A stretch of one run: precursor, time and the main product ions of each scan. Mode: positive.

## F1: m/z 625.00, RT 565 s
84.960[19]
201.047[22]
264.233[22]
276.233[18]
279.094[26]
301.076[9]
319.225[14]
324.327[9]
351.131[13]
357.148[32]
365.137[21]
394.330[35]
401.288[100]
402.291[21]
415.210[51]
416.215[12]
443.241[9]
451.231[15]
457.220[53]
458.224[14]
611.305[51]
612.309[14]

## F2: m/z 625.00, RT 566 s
84.960[17]
98.962[9]
201.047[18]
264.232[20]
276.232[17]
279.094[18]
319.225[12]
321.240[8]
351.130[10]
357.147[25]
365.136[11]
394.330[27]
401.288[100]
402.291[20]
415.210[41]
416.213[9]
443.241[9]
451.231[13]
457.220[46]
458.224[11]
611.305[49]
612.309[14]

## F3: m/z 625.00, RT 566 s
84.960[20]
98.962[8]
100.076[8]
201.047[21]
264.233[23]
276.233[20]
279.093[22]
301.076[9]
319.225[14]
321.240[10]
357.148[22]
365.136[11]
394.330[24]
401.288[100]
402.291[20]
415.210[34]
443.241[9]
451.231[13]
457.220[42]
458.224[9]
611.304[55]
612.308[15]

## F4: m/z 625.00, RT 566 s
84.960[23]
98.963[11]
100.077[11]
201.047[24]
264.233[30]
276.232[24]
279.094[26]
301.076[10]
319.225[16]
321.242[12]
351.131[10]
357.148[25]
365.136[15]
394.331[19]
401.288[100]
402.292[19]
415.211[29]
451.231[16]
457.220[43]
458.225[10]
611.305[63]
612.308[19]

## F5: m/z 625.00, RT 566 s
84.960[30]
98.962[17]
100.076[16]
201.047[33]
264.232[38]
276.232[37]
279.094[35]
301.077[16]
319.225[23]
321.240[18]
357.147[28]
365.136[32]
394.330[15]
401.288[100]
402.291[21]
415.209[27]
433.199[19]
451.230[17]
453.247[14]
457.220[49]
611.304[81]
612.308[25]

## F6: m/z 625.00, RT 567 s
84.960[47]
98.962[24]
100.076[20]
138.065[17]
201.047[47]
264.234[61]
276.232[50]
279.094[53]
301.076[22]
319.224[33]
321.241[26]
357.147[29]
365.136[61]
401.288[92]
402.290[18]
415.210[25]
433.200[32]
445.315[26]
453.247[24]
457.220[70]
611.304[100]
612.307[30]

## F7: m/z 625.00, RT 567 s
84.960[56]
98.962[23]
100.076[25]
138.065[23]
201.048[65]
239.127[22]
264.233[58]
276.232[52]
279.094[68]
301.076[28]
319.224[36]
321.241[29]
357.149[30]
365.136[98]
401.287[64]
433.200[45]
445.313[52]
453.246[30]
457.221[80]
458.223[19]
611.305[100]
612.307[26]

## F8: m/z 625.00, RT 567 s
84.960[41]
98.962[18]
100.075[21]
138.065[20]
201.047[47]
264.233[50]
276.233[46]
279.094[48]
301.075[18]
319.225[30]
321.241[25]
357.149[23]
365.137[100]
366.139[19]
401.288[43]
433.199[39]
445.313[93]
446.319[22]
453.247[31]
457.220[88]
611.304[72]
612.308[21]

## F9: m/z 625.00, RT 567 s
84.960[30]
98.962[15]
100.076[14]
201.048[33]
244.113[14]
264.233[34]
276.233[31]
279.094[34]
317.208[15]
319.225[24]
321.240[17]
365.137[73]
401.287[18]
423.253[17]
433.199[28]
445.314[100]
446.319[24]
453.246[20]
457.220[65]
458.224[15]
611.304[47]
612.308[14]

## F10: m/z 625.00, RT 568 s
84.960[21]
98.962[9]
201.047[24]
244.112[10]
264.233[23]
276.234[21]
279.094[25]
301.077[10]
317.208[10]
319.225[14]
321.240[10]
365.137[51]
366.141[10]
401.288[13]
423.250[13]
433.200[14]
445.314[100]
446.318[21]
453.247[12]
457.221[45]
458.225[11]
611.304[28]

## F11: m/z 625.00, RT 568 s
84.960[15]
98.962[8]
100.076[7]
201.046[18]
244.113[11]
264.232[17]
276.233[17]
279.094[17]
301.075[8]
317.207[9]
319.225[12]
321.239[8]
365.136[40]
401.287[8]
423.251[14]
433.201[9]
445.314[100]
446.317[23]
453.245[10]
457.220[37]
458.223[8]
611.304[22]

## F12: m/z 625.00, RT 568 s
84.960[16]
98.961[7]
201.047[17]
244.112[10]
264.232[16]
276.232[17]
279.093[16]
301.078[7]
317.206[9]
319.224[10]
320.222[9]
321.239[8]
365.137[34]
366.142[6]
423.252[14]
445.314[100]
446.318[23]
453.247[9]
457.219[34]
458.224[8]
611.304[23]
612.308[6]

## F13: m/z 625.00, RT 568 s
84.960[18]
98.962[8]
100.076[7]
201.047[18]
244.113[9]
264.233[18]
276.233[18]
279.094[19]
301.076[9]
319.225[13]
320.220[12]
321.237[9]
357.147[7]
365.137[27]
423.251[12]
445.314[100]
446.317[24]
453.247[7]
457.220[37]
458.224[10]
611.304[23]
612.309[6]

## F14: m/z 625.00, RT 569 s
84.960[20]
98.962[9]
100.077[9]
201.047[19]
244.111[9]
264.233[21]
276.233[22]
279.095[24]
301.076[10]
319.224[14]
320.221[21]
321.238[12]
357.148[9]
365.136[23]
423.251[11]
445.314[100]
446.317[23]
453.246[8]
457.220[54]
458.224[11]
489.342[8]
611.305[27]

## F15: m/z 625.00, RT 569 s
84.960[28]
98.962[14]
100.077[13]
201.047[28]
244.112[11]
264.233[29]
276.233[28]
279.095[31]
288.234[10]
301.077[11]
319.225[21]
320.222[33]
321.237[17]
357.148[15]
365.137[22]
423.251[10]
445.314[100]
446.319[22]
457.220[83]
458.224[20]
489.342[22]
611.305[33]

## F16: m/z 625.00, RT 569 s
84.960[31]
98.962[16]
100.076[12]
201.046[34]
264.233[34]
276.232[33]
279.094[34]
288.232[11]
301.076[16]
319.224[20]
320.221[37]
321.235[17]
351.131[11]
357.148[24]
365.137[13]
445.314[72]
446.317[16]
457.220[100]
458.223[24]
489.340[49]
490.343[12]
611.303[31]

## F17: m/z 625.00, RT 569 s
69.994[19]
81.070[14]
84.960[83]
95.086[16]
98.962[30]
100.076[29]
201.048[36]
264.233[35]
276.234[34]
279.094[34]
301.076[14]
319.225[23]
320.223[34]
321.238[17]
351.133[15]
357.148[33]
445.314[42]
457.222[100]
458.225[22]
489.341[78]
490.346[19]
611.307[22]

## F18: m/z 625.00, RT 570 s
84.960[23]
98.962[11]
100.076[10]
201.047[23]
264.233[24]
276.232[27]
279.094[27]
288.233[8]
301.076[11]
319.224[17]
320.222[19]
321.237[12]
351.130[16]
357.147[34]
415.210[9]
433.200[9]
445.313[25]
457.220[65]
458.223[15]
489.340[100]
490.343[23]
611.303[16]

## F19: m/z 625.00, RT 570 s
84.960[16]
98.962[9]
100.076[9]
201.047[18]
264.233[19]
276.232[21]
279.094[21]
283.218[7]
301.076[8]
319.225[14]
320.223[12]
321.237[9]
351.130[17]
357.147[36]
415.210[7]
433.201[6]
445.314[14]
457.220[38]
458.224[9]
489.340[100]
490.344[24]
611.305[9]

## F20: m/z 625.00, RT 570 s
84.960[15]
98.962[7]
100.076[7]
133.087[6]
201.047[16]
264.233[16]
276.233[20]
279.093[17]
283.218[7]
301.076[6]
319.225[12]
320.224[7]
321.241[8]
351.130[19]
357.148[40]
415.210[5]
445.315[9]
457.220[25]
489.340[100]
490.344[25]
539.281[6]
611.304[7]

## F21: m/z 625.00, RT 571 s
84.960[15]
98.962[7]
100.076[7]
201.047[19]
264.233[18]
276.233[20]
279.094[20]
283.221[7]
301.076[7]
319.224[11]
321.240[7]
351.131[24]
357.148[48]
358.151[8]
361.235[6]
415.211[6]
445.310[6]
457.220[17]
489.340[100]
490.343[23]
539.285[8]
611.304[7]

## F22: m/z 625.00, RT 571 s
84.960[17]
98.962[8]
100.076[8]
201.046[20]
264.233[20]
276.232[24]
279.094[20]
283.220[7]
288.232[6]
301.075[8]
319.224[14]
321.240[9]
351.131[33]
357.147[64]
358.150[10]
361.237[10]
457.219[15]
489.340[100]
490.344[25]
533.365[14]
539.281[11]
611.303[8]

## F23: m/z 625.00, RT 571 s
84.960[22]
98.962[12]
100.076[11]
201.047[28]
264.232[25]
276.234[30]
279.094[32]
283.218[11]
301.076[12]
319.224[20]
321.240[12]
351.130[45]
357.148[93]
358.151[14]
361.236[20]
457.220[22]
489.340[100]
490.343[25]
533.366[41]
534.370[10]
539.283[16]
611.305[12]

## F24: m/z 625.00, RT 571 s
84.960[21]
98.962[12]
100.076[11]
201.047[28]
264.233[28]
276.232[30]
279.094[30]
283.217[11]
301.076[11]
319.224[20]
321.240[13]
351.130[49]
357.148[100]
358.151[17]
361.235[25]
457.221[29]
489.340[71]
490.343[16]
533.366[75]
534.370[19]
539.283[15]
611.303[12]

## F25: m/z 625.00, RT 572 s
84.960[21]
98.962[11]
100.075[10]
201.047[26]
264.233[25]
276.232[24]
279.095[27]
283.218[9]
319.224[19]
321.240[11]
351.131[44]
357.148[89]
358.151[15]
361.235[28]
453.244[10]
457.221[34]
489.340[41]
490.344[9]
533.366[100]
534.369[24]
539.282[12]
611.305[10]

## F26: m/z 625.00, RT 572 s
84.960[14]
98.962[8]
100.076[8]
201.047[19]
264.233[17]
276.232[17]
279.094[19]
301.076[7]
319.224[12]
321.241[9]
351.130[30]
357.147[60]
358.151[10]
361.236[20]
453.245[9]
457.220[32]
458.223[6]
489.340[18]
533.367[100]
534.370[26]
539.282[8]
611.305[7]

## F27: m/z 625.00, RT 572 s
84.960[14]
98.962[7]
100.076[6]
133.087[6]
201.046[15]
264.232[15]
276.233[16]
279.094[17]
301.076[6]
319.223[12]
321.239[7]
351.130[25]
357.147[50]
358.151[8]
361.236[15]
453.246[7]
457.219[32]
458.224[7]
489.339[10]
533.366[100]
534.369[26]
539.283[8]

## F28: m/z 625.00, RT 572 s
84.960[13]
98.962[7]
100.076[6]
201.047[15]
264.233[16]
276.232[14]
279.093[17]
301.076[6]
319.223[10]
321.240[7]
351.131[21]
357.147[42]
358.152[7]
361.234[9]
453.246[7]
457.220[31]
458.224[7]
489.340[7]
533.366[100]
534.369[25]
539.283[8]
577.393[11]

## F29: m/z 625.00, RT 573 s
84.960[15]
98.963[9]
100.076[7]
201.047[17]
264.232[19]
276.233[19]
279.094[19]
301.076[7]
319.224[12]
321.241[8]
351.131[25]
357.148[52]
358.151[8]
361.236[8]
453.246[7]
457.220[34]
458.223[8]
533.366[100]
534.370[27]
539.284[11]
577.394[29]
578.395[7]

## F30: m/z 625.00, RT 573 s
84.960[20]
98.962[11]
100.076[11]
201.047[23]
264.233[23]
276.233[22]
279.093[26]
301.075[9]
319.224[18]
321.240[12]
335.127[10]
351.131[27]
357.147[56]
358.152[9]
453.247[9]
457.219[41]
458.223[10]
533.367[100]
534.370[26]
539.282[16]
577.392[65]
578.396[19]

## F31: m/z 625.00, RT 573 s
84.960[18]
91.054[10]
98.962[10]
100.076[9]
201.047[23]
244.114[8]
264.233[21]
276.232[20]
279.094[22]
301.076[8]
319.225[17]
321.240[12]
335.126[18]
351.130[21]
357.148[44]
415.209[8]
457.220[33]
533.366[66]
534.370[17]
539.281[19]
577.392[100]
578.396[26]

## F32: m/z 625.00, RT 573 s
84.960[15]
91.055[9]
98.962[8]
100.076[7]
133.087[8]
201.047[17]
244.111[8]
264.233[16]
276.233[16]
279.094[17]
319.224[14]
321.241[8]
335.126[21]
351.131[13]
357.147[29]
415.211[11]
457.220[21]
533.367[31]
534.368[7]
539.283[16]
577.393[100]
578.396[30]

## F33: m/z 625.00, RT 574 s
84.960[13]
91.054[8]
98.962[6]
100.076[7]
201.047[13]
244.113[8]
264.233[13]
276.232[13]
279.094[14]
311.295[10]
319.224[11]
321.241[7]
335.127[23]
351.130[8]
357.147[19]
415.209[15]
457.219[13]
533.366[15]
539.283[16]
577.392[100]
578.396[31]
621.419[9]

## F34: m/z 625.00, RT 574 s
84.960[12]
91.055[10]
201.047[14]
244.113[9]
264.233[13]
276.232[13]
279.094[15]
311.295[34]
312.298[7]
319.225[11]
321.242[8]
335.126[26]
351.132[7]
357.148[17]
415.210[22]
430.390[11]
457.220[10]
533.366[9]
539.283[15]
577.393[100]
578.396[29]
621.419[18]

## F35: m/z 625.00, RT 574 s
84.960[13]
91.054[9]
133.087[8]
201.047[15]
244.113[9]
264.233[15]
276.234[16]
279.095[16]
311.295[96]
312.299[19]
319.225[13]
335.126[27]
357.147[14]
415.210[29]
430.390[30]
431.394[8]
457.220[8]
539.283[14]
577.393[100]
578.396[28]
621.419[35]
622.421[11]

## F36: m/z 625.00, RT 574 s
84.960[7]
91.055[5]
201.048[9]
244.113[5]
264.233[8]
276.234[8]
279.095[10]
311.296[100]
312.299[21]
319.225[8]
335.127[13]
357.148[6]
405.263[6]
415.210[17]
430.390[32]
431.393[8]
515.263[8]
539.284[7]
577.393[42]
578.397[11]
621.420[34]
622.424[10]

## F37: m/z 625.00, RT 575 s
84.960[5]
201.048[6]
244.113[3]
264.233[5]
276.233[6]
279.094[6]
311.295[100]
312.299[21]
319.225[6]
321.240[3]
335.127[7]
357.148[4]
405.263[5]
415.210[12]
430.390[34]
431.393[9]
515.264[9]
539.284[5]
577.394[21]
578.396[6]
621.419[36]
622.423[11]

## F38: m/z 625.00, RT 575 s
84.960[5]
201.047[5]
264.233[5]
276.233[4]
279.094[6]
311.295[100]
312.299[21]
319.225[5]
321.241[3]
335.127[4]
357.149[3]
405.263[4]
415.210[8]
430.390[34]
431.393[9]
515.262[10]
516.265[2]
539.283[4]
577.393[10]
578.395[3]
621.419[36]
622.423[11]

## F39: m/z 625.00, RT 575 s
84.960[5]
133.086[3]
201.047[6]
264.233[5]
276.233[5]
279.094[6]
311.295[100]
312.299[21]
319.224[6]
321.241[3]
405.261[5]
415.210[7]
430.390[34]
431.393[9]
515.262[12]
516.266[3]
539.283[4]
577.393[7]
616.464[3]
621.419[42]
622.422[13]
623.424[3]

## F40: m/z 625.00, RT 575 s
84.960[6]
98.962[3]
133.086[3]
201.047[6]
264.233[6]
276.232[6]
279.094[7]
311.295[100]
312.299[21]
319.224[7]
321.240[3]
405.262[4]
415.210[6]
430.390[33]
431.393[9]
515.262[15]
516.266[4]
539.282[4]
577.393[4]
621.419[50]
622.423[15]
623.426[3]

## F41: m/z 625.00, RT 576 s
84.960[15]
98.962[8]
133.087[9]
201.047[23]
260.144[9]
264.233[15]
276.233[16]
279.094[23]
301.076[8]
311.295[100]
312.298[20]
319.224[20]
321.144[10]
415.210[12]
421.233[42]
427.209[19]
430.390[36]
431.393[8]
515.262[24]
539.283[12]
621.419[69]
622.422[21]

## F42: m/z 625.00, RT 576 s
84.960[19]
133.087[11]
146.983[13]
201.047[19]
260.144[13]
264.232[18]
276.233[18]
279.094[23]
311.295[66]
312.299[14]
319.224[24]
321.144[22]
394.329[14]
415.210[16]
421.233[100]
422.237[18]
427.210[30]
430.391[25]
515.262[22]
539.283[14]
621.419[48]
622.423[16]

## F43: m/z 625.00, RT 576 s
84.960[11]
98.962[6]
146.982[12]
201.047[12]
221.055[6]
246.128[6]
260.144[7]
264.233[12]
276.233[11]
279.094[13]
311.295[21]
319.225[15]
321.144[22]
394.330[16]
415.209[15]
421.233[100]
422.236[17]
427.210[25]
430.389[8]
515.263[13]
539.283[8]
621.419[17]

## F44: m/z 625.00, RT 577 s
69.993[5]
84.960[19]
98.962[7]
100.076[6]
133.087[6]
146.982[12]
201.047[8]
221.056[5]
264.233[7]
276.233[7]
279.095[9]
311.296[7]
319.226[10]
321.144[21]
394.331[18]
415.211[15]
421.234[100]
422.238[18]
427.210[17]
515.263[8]
539.285[6]
621.422[6]

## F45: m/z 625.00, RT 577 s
84.960[6]
133.087[4]
146.982[11]
199.073[4]
201.047[8]
221.056[5]
260.145[4]
264.232[6]
276.233[6]
279.094[8]
311.295[4]
319.224[7]
321.144[22]
394.329[20]
395.333[4]
415.209[18]
416.214[4]
421.233[100]
422.236[18]
427.209[14]
515.261[9]
539.283[6]

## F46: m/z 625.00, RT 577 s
84.960[6]
133.088[4]
146.982[11]
199.074[4]
201.047[6]
221.055[6]
260.145[3]
264.233[6]
276.233[6]
279.094[7]
319.224[6]
321.144[20]
394.330[20]
395.333[4]
415.209[21]
416.213[5]
421.233[100]
422.236[18]
427.210[12]
449.287[3]
515.262[11]
539.283[6]

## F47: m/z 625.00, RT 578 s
84.960[6]
98.962[4]
133.086[4]
146.982[11]
199.074[3]
201.047[8]
221.056[5]
264.233[6]
276.233[6]
279.094[8]
319.225[7]
321.143[22]
394.329[21]
395.334[5]
415.209[29]
416.213[7]
421.233[100]
422.236[18]
427.210[10]
449.289[4]
515.262[13]
539.283[6]

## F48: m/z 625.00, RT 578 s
84.960[8]
98.962[5]
133.086[5]
146.982[11]
201.047[11]
221.056[6]
264.233[8]
276.233[8]
279.094[11]
301.077[4]
319.224[7]
321.144[22]
394.330[22]
395.334[5]
415.210[42]
416.213[9]
421.233[100]
422.237[18]
427.210[10]
449.288[5]
515.262[15]
539.283[8]

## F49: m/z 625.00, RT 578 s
84.960[11]
98.962[6]
100.076[6]
133.087[8]
146.982[11]
201.047[13]
264.232[10]
276.234[10]
279.094[15]
301.077[6]
301.141[12]
319.224[11]
321.144[21]
360.364[8]
394.329[23]
415.210[58]
416.212[12]
421.233[100]
422.236[18]
427.210[13]
515.262[18]
539.282[11]

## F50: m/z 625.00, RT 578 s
84.960[21]
91.055[10]
98.962[10]
133.087[11]
146.982[11]
201.047[21]
264.233[17]
276.234[18]
279.094[22]
301.077[11]
301.142[40]
319.225[16]
321.145[23]
360.363[26]
394.330[25]
415.210[89]
416.213[19]
421.233[100]
422.238[16]
427.211[22]
515.262[19]
539.284[16]

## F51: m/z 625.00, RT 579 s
84.960[28]
91.055[15]
98.962[15]
100.077[15]
133.087[17]
149.024[18]
201.047[34]
264.233[24]
276.232[27]
279.095[34]
301.076[14]
301.142[79]
319.224[20]
360.363[45]
394.330[18]
410.257[20]
415.210[100]
416.213[23]
421.233[71]
427.210[38]
515.262[20]
539.283[22]

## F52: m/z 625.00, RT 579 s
84.960[23]
91.054[13]
98.962[13]
133.087[16]
149.024[21]
201.047[29]
258.129[15]
264.233[19]
276.233[22]
279.094[31]
301.075[12]
301.142[100]
302.145[16]
319.224[19]
360.363[43]
388.243[13]
410.257[24]
415.210[57]
416.213[13]
421.234[31]
427.209[38]
539.284[22]

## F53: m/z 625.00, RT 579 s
84.960[20]
91.055[11]
98.962[12]
133.087[13]
149.024[24]
201.047[24]
258.128[16]
261.044[13]
264.232[18]
276.233[18]
279.094[28]
301.142[100]
302.145[16]
319.224[14]
360.363[35]
410.257[25]
410.759[11]
415.210[36]
421.235[13]
427.208[35]
432.268[14]
539.284[23]

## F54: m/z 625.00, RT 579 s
84.960[22]
98.962[12]
133.086[11]
149.024[24]
201.047[26]
258.129[18]
261.044[14]
264.234[17]
276.233[20]
279.094[28]
301.077[12]
301.142[100]
302.145[15]
319.225[14]
360.363[29]
410.256[27]
410.758[13]
415.210[22]
427.210[42]
432.269[21]
493.314[13]
539.284[25]

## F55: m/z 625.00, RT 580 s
84.960[25]
98.963[14]
133.086[13]
149.024[22]
201.047[23]
258.129[18]
264.233[17]
276.233[20]
279.094[28]
301.142[100]
302.145[15]
319.224[16]
360.363[20]
410.256[34]
410.758[14]
415.208[15]
427.210[46]
432.269[39]
432.770[17]
493.314[14]
515.262[13]
539.284[34]

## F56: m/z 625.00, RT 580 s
84.960[25]
98.962[14]
133.087[16]
149.024[23]
201.048[32]
258.129[19]
261.044[14]
264.233[19]
276.233[21]
279.095[32]
301.077[14]
301.142[100]
302.146[16]
319.224[16]
410.256[35]
415.209[16]
427.210[53]
432.269[57]
432.772[28]
454.284[27]
515.263[23]
539.283[43]

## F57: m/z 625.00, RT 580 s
69.994[20]
84.960[80]
89.060[23]
98.962[35]
100.076[29]
133.087[24]
149.024[27]
201.047[33]
258.129[20]
264.234[23]
276.233[21]
279.095[40]
301.142[100]
410.256[27]
415.211[22]
427.211[50]
432.271[96]
432.772[39]
454.282[52]
454.785[26]
515.264[41]
539.285[47]

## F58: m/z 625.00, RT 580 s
84.960[37]
98.962[20]
133.086[27]
149.024[28]
201.047[41]
264.232[25]
276.232[28]
279.094[45]
301.141[93]
319.222[22]
410.257[23]
415.210[29]
427.209[46]
432.269[100]
432.770[42]
454.282[92]
454.783[44]
476.297[29]
515.263[85]
516.267[23]
539.283[70]
569.315[20]

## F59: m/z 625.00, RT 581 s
84.960[28]
133.087[21]
149.025[24]
201.047[30]
264.234[22]
276.233[21]
279.094[34]
301.142[81]
319.224[17]
415.211[25]
427.211[27]
432.269[67]
432.772[31]
454.283[100]
454.786[46]
476.295[44]
476.797[18]
515.262[94]
516.266[24]
539.284[61]
569.316[20]
613.342[17]

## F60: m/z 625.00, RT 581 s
84.960[22]
133.087[20]
149.023[22]
201.047[27]
264.232[18]
276.233[18]
279.094[31]
301.142[76]
312.363[25]
415.210[23]
432.270[44]
432.771[21]
454.282[97]
454.784[51]
455.286[15]
476.295[63]
476.798[31]
498.308[16]
515.262[100]
516.265[28]
539.283[49]
569.315[16]

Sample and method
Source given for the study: cover crops
Material: root exudate
Setting: hydroponic
Method: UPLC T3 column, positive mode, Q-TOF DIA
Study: CoverCrop RootExudates LCMS/MS DIA
